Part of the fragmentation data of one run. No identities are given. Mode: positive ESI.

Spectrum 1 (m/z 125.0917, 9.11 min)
>15%: [125.0888]
<15%: [84.0424; 85.0369; 107.8494]

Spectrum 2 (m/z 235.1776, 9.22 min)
>15%: [235.1808]
<15%: [86.0964; 105.0191; 176.1081; 177.0323; 177.0806; 194.0980]

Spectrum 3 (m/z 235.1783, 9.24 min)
>15%: [235.1810]
<15%: [86.0977; 168.0344]

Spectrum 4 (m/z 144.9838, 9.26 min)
>15%: [121.9650; 122.9774; 144.9810]
<15%: [85.0401; 102.0665; 103.0456; 103.9559; 104.0451]

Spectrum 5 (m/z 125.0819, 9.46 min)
>15%: [124.0870; 125.0854]
<15%: [124.8979]

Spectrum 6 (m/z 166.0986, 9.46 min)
>15%: [124.0910; 166.0989]
<15%: [98.9597; 125.0717; 126.0579; 148.0822; 151.0088]

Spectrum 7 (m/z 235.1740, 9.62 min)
>15%: [86.0949; 191.0104; 217.9858]
<15%: [104.0056; 168.0386]

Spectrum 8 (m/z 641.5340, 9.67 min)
>15%: [641.5287]
<15%: [127.1511; 213.1835; 235.1729; 247.0701; 256.8413; 261.0527; 264.1571; 311.1085; 311.1439; 312.1267; 331.2062; 336.1039; 371.2265; 389.1808; 405.2032; 434.9634; 439.1823; 476.1727; 476.2605; 494.0341; 495.2677; 502.2772; 637.0937; 638.3659; 639.3856; 639.4966; 639.5522]

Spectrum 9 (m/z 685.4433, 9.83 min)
>15%: [685.4394]
<15%: [115.0688; 211.0432; 211.0996; 231.0241; 287.0710; 337.9585; 359.0443; 392.9236; 403.1876; 547.3376; 559.4939; 610.4048; 664.4594; 665.4671; 666.4719; 667.4404; 683.4367]

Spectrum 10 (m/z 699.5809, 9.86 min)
>15%: [699.5750]
<15%: [214.1159; 220.1676; 247.9792; 273.1632; 275.1881; 291.2126; 373.0701; 445.1306; 518.9429; 588.2628; 642.0792; 679.5708; 695.6495; 696.6333]

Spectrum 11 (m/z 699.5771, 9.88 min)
>15%: [699.5759]
<15%: [324.8951]

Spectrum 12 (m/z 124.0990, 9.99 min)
>15%: [107.0541]

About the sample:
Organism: Homo sapiens
Mass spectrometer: maXis
Preparation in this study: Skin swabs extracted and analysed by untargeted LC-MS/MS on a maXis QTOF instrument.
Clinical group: healthy
Material: skin swab
Project: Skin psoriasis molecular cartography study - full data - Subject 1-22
